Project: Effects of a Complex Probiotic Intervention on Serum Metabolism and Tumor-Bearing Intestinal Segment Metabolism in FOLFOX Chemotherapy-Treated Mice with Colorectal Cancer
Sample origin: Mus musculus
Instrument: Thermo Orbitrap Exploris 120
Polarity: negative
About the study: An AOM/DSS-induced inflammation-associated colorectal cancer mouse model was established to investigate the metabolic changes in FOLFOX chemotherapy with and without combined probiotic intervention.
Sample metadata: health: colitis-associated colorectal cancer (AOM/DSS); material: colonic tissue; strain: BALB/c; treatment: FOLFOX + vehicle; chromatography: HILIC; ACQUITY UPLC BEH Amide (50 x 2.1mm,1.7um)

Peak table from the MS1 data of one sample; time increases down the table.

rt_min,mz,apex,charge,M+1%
4.52,689.831,1.6e5,-,-
4.52,493.880,1.5e5,-,-
4.52,219.977,1.5e5,-,-
4.52,308.977,1.5e5,-,-
4.52,303.012,1.2e5,-,-
4.52,710.893,1.2e5,-,-
4.52,266.967,1.2e5,-,-
4.53,335.965,3.0e5,-,-
4.53,651.876,2.9e5,-,-
4.53,673.859,1.9e5,-,-
4.53,569.873,1.8e5,-,-
4.53,178.884,1.8e5,-,-
4.53,667.849,1.5e5,-,-
4.53,498.965,1.3e5,-,-
4.53,629.894,1.2e5,-,-
4.54,531.917,3.3e5,-,-
4.54,553.901,3.2e5,-,-
4.54,197.894,2.9e5,-,-
4.54,575.883,2.3e5,-,-
4.54,471.897,2.1e5,-,-
4.54,792.896,1.4e5,-,-
4.54,771.834,1.2e5,-,-
4.55,314.991,1.5e5,-,-
4.55,555.863,1.3e5,-,-
4.56,305.067,7.1e5,-,-
4.56,709.119,6.0e5,1,24
4.56,158.925,4.8e5,-,-
4.56,400.027,3.7e5,-,-
4.56,165.040,3.4e5,-,-
4.56,390.899,2.8e5,-,-
4.56,749.853,1.4e5,-,-
4.56,731.101,1.3e5,-,-
4.57,412.881,1.2e6,-,-
4.57,428.855,5.0e5,-,-
4.57,209.029,4.4e5,-,-
4.57,510.860,2.7e5,-,-
4.57,633.125,1.7e5,-,-
4.57,196.950,1.4e5,-,-
4.57,305.569,1.2e5,-,-
4.57,610.797,1.2e5,-,-
4.58,296.981,2.0e5,-,-
4.58,98.955,1.5e5,-,-
4.60,194.937,1.0e6,-,-
4.62,519.030,2.0e5,-,-
4.62,421.053,1.3e5,-,-
4.63,280.034,1.3e6,1,6
4.63,378.011,7.8e5,-,-
4.63,573.964,7.0e5,-,-
4.63,617.928,1.4e5,-,-
4.64,475.988,1.4e6,1,7
4.64,168.042,9.4e5,1,5
4.64,497.970,5.7e5,1,6
4.64,595.946,4.9e5,-,-
4.64,399.993,4.5e5,-,-
4.64,693.923,3.8e5,-,-
4.64,561.076,2.6e5,-,-
4.64,671.941,2.2e5,-,-
4.64,791.899,1.9e5,-,-
4.64,757.030,1.8e5,-,-
4.64,463.100,1.5e5,-,-
4.64,415.967,1.4e5,-,-
4.64,855.006,1.2e5,-,-
4.65,611.920,1.9e5,-,-
4.65,659.053,1.9e5,-,-
4.65,362.037,1.7e5,-,-
4.65,709.896,1.4e5,-,-
4.66,111.008,9.9e5,1,7
4.66,513.944,2.0e5,-,-
4.66,715.905,1.5e5,-,-
4.66,519.953,1.4e5,-,-
4.66,517.944,1.2e5,-,-
4.67,414.844,2.2e5,-,-
4.67,194.927,1.5e5,-,-
4.68,334.878,9.4e5,1,5
4.68,338.987,3.9e5,-,-
4.68,512.821,3.2e5,-,-
4.68,646.789,1.9e5,-,-
4.68,423.160,1.3e5,-,-
4.70,232.901,4.7e5,-,-
4.70,296.893,1.2e5,-,-
4.71,330.879,5.7e5,-,-
4.71,526.831,1.8e5,-,-
4.71,630.816,1.8e5,-,-
4.71,312.941,1.5e5,-,-
4.72,548.814,3.1e5,-,-
4.72,194.900,1.3e5,-,-
4.73,186.964,1.4e6,-,-
4.73,532.841,3.7e5,-,-
4.73,534.803,2.2e5,-,-
4.73,668.772,1.4e5,-,-
4.73,652.799,1.2e5,-,-
4.74,216.928,1.5e6,-,-
4.74,336.886,6.0e5,-,-
4.74,450.838,3.8e5,-,-
4.74,191.010,2.0e5,-,-
4.74,554.823,1.4e5,-,-
4.74,458.851,1.2e5,-,-
4.75,236.902,1.3e6,-,-
4.75,434.864,4.8e5,-,-
4.75,352.860,4.0e5,-,-
4.75,454.837,2.8e5,-,-
4.75,174.937,1.9e5,-,-
4.75,394.845,1.6e5,-,-
4.75,314.893,1.6e5,-,-
4.76,625.184,2.8e5,-,-
4.76,191.007,1.9e5,-,-
4.76,291.082,1.6e5,-,-
4.77,570.796,1.5e5,-,-
4.77,296.869,1.2e5,-,-
4.78,586.993,1.6e5,-,-
4.80,343.993,1.9e5,-,-
4.80,276.937,1.4e5,-,-
4.80,565.010,1.3e5,-,-
4.81,173.104,8.3e5,1,7
4.81,314.879,5.9e5,-,-
4.81,356.860,3.1e5,-,-
4.81,467.033,2.8e5,-,-
4.81,293.062,2.0e5,-,-
4.81,271.080,1.9e5,-,-
4.81,391.039,1.9e5,-,-
4.81,372.834,1.3e5,-,-
4.82,228.920,1.5e6,-,-
4.82,270.938,1.4e6,-,-
4.82,269.942,3.3e5,-,-
4.82,156.936,2.6e5,-,-
4.82,191.028,2.0e5,-,-
4.82,489.017,1.7e5,-,-
4.82,271.938,1.5e5,-,-
4.82,131.082,1.3e5,-,-
4.82,492.793,1.2e5,-,-
4.83,255.106,1.7e5,-,-
4.84,456.846,1.8e5,-,-
4.85,159.965,3.8e5,-,-
4.86,145.098,7.2e5,1,6
4.86,265.056,2.0e5,-,-
4.87,323.145,3.6e5,-,-
4.89,421.121,2.4e5,-,-
4.89,254.958,1.5e5,-,-
4.92,281.014,1.9e5,-,-
4.93,118.998,5.2e5,-,-
4.93,90.027,1.5e5,-,-
4.96,116.982,2.6e5,-,-
4.96,274.989,2.1e5,-,-
4.96,472.820,1.8e5,-,-
4.98,476.820,1.3e5,-,-
5.04,412.827,1.4e5,-,-
5.04,280.908,1.4e5,-,-
5.08,352.848,1.8e5,1,22
5.08,396.853,1.6e5,-,-
5.09,238.910,1.4e5,-,-
5.09,292.868,1.2e5,-,-
5.10,276.894,2.9e5,-,-
5.10,374.843,1.5e5,-,-
5.11,274.871,4.5e5,-,-
5.11,260.962,1.2e5,-,-
5.13,293.996,3.1e5,-,-
5.13,385.004,1.7e5,-,-
5.13,294.905,1.6e5,-,-
5.13,235.912,1.5e5,-,-
5.13,103.035,1.3e5,-,-
5.14,289.948,7.0e5,1,13
5.14,371.973,4.8e5,-,-
5.14,348.915,4.2e5,1,25
5.14,310.854,3.6e5,-,-
5.14,450.946,3.4e5,1,23
5.14,309.855,3.3e5,-,-
5.14,311.855,2.3e5,-,-
5.14,84.951,2.2e5,-,-
5.14,314.857,1.9e5,-,-
5.14,256.918,1.3e5,-,-
5.14,149.046,1.3e5,-,-
5.14,378.962,1.2e5,-,-
5.15,287.952,1.6e6,-,-
5.15,294.992,1.3e6,1,9
5.15,312.854,5.1e5,-,-
5.15,290.945,4.0e5,-,-
5.15,330.995,3.1e5,1,15
5.15,306.856,3.0e5,-,-
5.15,196.903,2.9e5,-,-
5.15,308.854,1.9e5,-,-
5.15,240.870,1.8e5,-,-
5.15,284.918,1.6e5,-,-
5.15,176.895,1.5e5,-,-
5.15,238.869,1.3e5,-,-
5.16,234.913,1.4e6,-,-
5.16,312.890,6.6e5,-,-
5.16,116.928,6.2e5,-,-
5.16,350.859,5.2e5,1,27
5.16,246.949,4.2e5,-,-
5.16,298.930,4.0e5,-,-
5.16,192.911,3.6e5,-,-
5.16,390.831,2.8e5,-,-
5.16,274.880,2.3e5,-,-
5.16,384.833,1.6e5,-,-
5.16,426.893,1.3e5,-,-
5.16,237.870,1.2e5,-,-
5.16,389.832,1.2e5,-,-
5.16,390.867,1.2e5,-,-
5.17,252.923,1.2e6,-,-
5.17,195.905,1.1e6,1,8
